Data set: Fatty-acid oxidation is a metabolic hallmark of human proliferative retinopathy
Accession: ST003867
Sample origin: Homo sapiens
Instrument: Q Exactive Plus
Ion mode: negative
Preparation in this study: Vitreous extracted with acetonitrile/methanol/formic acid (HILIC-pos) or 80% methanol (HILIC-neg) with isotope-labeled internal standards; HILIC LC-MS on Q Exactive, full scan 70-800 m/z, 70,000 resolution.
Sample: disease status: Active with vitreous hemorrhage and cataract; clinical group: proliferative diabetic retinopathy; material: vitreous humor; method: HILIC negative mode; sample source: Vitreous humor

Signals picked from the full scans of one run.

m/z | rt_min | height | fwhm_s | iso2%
255.108 | 3.80 | 1.5e6 | 6 | -
131.046 | 3.80 | 9.8e5 | 5 | -
213.049 | 3.80 | 6.0e5 | 5 | -
131.083 | 3.80 | 5.4e5 | 4 | -
468.286 | 3.80 | 4.2e5 | 22 | -
419.114 | 3.80 | 3.4e5 | 6 | -
381.010 | 3.80 | 2.6e5 | 8 | -
278.154 | 3.80 | 2.3e5 | 1 | -
286.105 | 3.80 | 2.0e5 | 3 | -
250.108 | 3.80 | 1.7e5 | 4 | -
431.281 | 3.80 | 1.6e5 | 2 | -
143.035 | 3.80 | 1.6e5 | 3 | -
178.088 | 3.80 | 1.5e5 | 4 | -
158.912 | 3.81 | 3.0e5 | 3 | -
141.031 | 3.81 | 2.9e5 | 2 | -
162.920 | 3.81 | 2.8e5 | 5 | -
439.307 | 3.81 | 1.8e5 | 2 | -
461.291 | 3.81 | 1.5e5 | 2 | -
459.312 | 3.81 | 1.5e5 | 4 | -
176.984 | 3.81 | 3.5e5 | 11 | -
481.318 | 3.81 | 2.2e5 | 2 | -
258.047 | 3.81 | 2.2e5 | 4 | -
406.250 | 3.81 | 1.7e5 | 3 | -
345.107 | 3.82 | 3.4e5 | 4 | -
143.071 | 3.82 | 1.5e5 | 3 | -
119.017 | 3.83 | 5.1e5 | 5 | -
175.098 | 3.83 | 1.5e5 | 4 | -
263.104 | 3.83 | 1.3e6 | 5 | -
130.051 | 3.83 | 4.3e5 | 6 | -
115.040 | 3.83 | 2.9e5 | 6 | -
340.051 | 3.83 | 1.7e5 | 2 | -
236.065 | 3.84 | 7.7e5 | 10 | -
205.054 | 3.84 | 1.6e5 | 2 | -
201.026 | 3.84 | 4.4e5 | 9 | -
212.055 | 3.84 | 2.3e5 | 7 | -
416.270 | 3.84 | 1.6e5 | 4 | -
521.022 | 3.84 | 1.5e5 | 2 | -
318.068 | 3.85 | 1.5e5 | 4 | -
581.044 | 3.85 | 4.7e5 | 3 | -
151.040 | 3.85 | 1.4e5 | 5 | -
141.013 | 3.86 | 1.9e6 | 3 | -
690.998 | 3.86 | 1.5e5 | 3 | -
80.917 | 3.86 | 1.9e6 | 7 | -
78.919 | 3.86 | 1.7e6 | 9 | -
499.040 | 3.86 | 9.0e5 | 4 | -
246.044 | 3.86 | 8.1e5 | 5 | -
439.019 | 3.86 | 3.7e5 | 3 | -
663.048 | 3.86 | 2.4e5 | 2 | -
489.283 | 3.86 | 2.2e5 | 4 | -
357.016 | 3.87 | 4.5e5 | 4 | -
160.922 | 3.87 | 2.6e5 | 3 | -
214.079 | 3.87 | 2.2e5 | 2 | -
350.045 | 3.87 | 1.6e5 | 2 | -
186.038 | 3.87 | 1.6e6 | 3 | -
275.012 | 3.87 | 6.5e5 | 3 | -
402.975 | 3.87 | 2.7e5 | 3 | -
155.066 | 3.87 | 2.6e5 | 2 | -
475.284 | 3.87 | 2.4e5 | 2 | -
432.048 | 3.87 | 1.9e5 | 2 | -
281.982 | 3.87 | 1.8e5 | 3 | -
403.021 | 3.87 | 1.6e5 | 1 | -
362.982 | 3.87 | 1.9e6 | 4 | 28
417.037 | 3.87 | 1.8e6 | 4 | -
94.925 | 3.87 | 1.7e6 | 1 | -
526.988 | 3.87 | 4.8e5 | 3 | -
193.009 | 3.87 | 4.0e5 | 4 | -
192.931 | 3.87 | 3.7e5 | 3 | -
212.064 | 3.87 | 3.3e5 | 2 | -
446.982 | 3.87 | 3.2e5 | 3 | -
608.992 | 3.87 | 3.1e5 | 2 | -
238.968 | 3.87 | 1.9e5 | 2 | -
268.042 | 3.87 | 1.9e5 | 3 | -
635.360 | 3.87 | 1.8e5 | 1 | -
293.023 | 3.87 | 1.7e5 | 2 | -
99.006 | 3.88 | 1.9e6 | 3 | -
219.028 | 3.88 | 6.7e5 | 6 | -
392.992 | 3.88 | 5.7e5 | 3 | -
211.020 | 3.88 | 3.6e5 | 2 | -
190.933 | 3.88 | 3.6e5 | 4 | -
420.941 | 3.88 | 3.4e5 | 3 | -
447.048 | 3.88 | 3.2e5 | 2 | -
474.996 | 3.88 | 2.8e5 | 3 | -
332.971 | 3.88 | 2.1e5 | 1 | -
100.934 | 3.88 | 2.1e5 | 3 | -
503.278 | 3.88 | 2.0e5 | 1 | -
517.294 | 3.88 | 1.8e5 | 2 | -
484.978 | 3.88 | 1.8e5 | 3 | -
119.973 | 3.88 | 1.6e5 | 3 | -
198.976 | 3.88 | 1.5e6 | 5 | -
444.985 | 3.88 | 9.8e5 | 3 | -
283.041 | 3.88 | 7.5e5 | 2 | -
365.045 | 3.88 | 5.0e5 | 3 | -
320.971 | 3.88 | 4.7e5 | 3 | -
461.268 | 3.88 | 4.2e5 | 3 | -
336.037 | 3.88 | 3.0e5 | 4 | -
250.968 | 3.88 | 2.4e5 | 2 | -
242.065 | 3.88 | 2.1e5 | 2 | -
312.987 | 3.88 | 1.9e5 | 3 | -
231.063 | 3.88 | 1.8e5 | 2 | -
529.050 | 3.88 | 1.5e5 | 3 | -
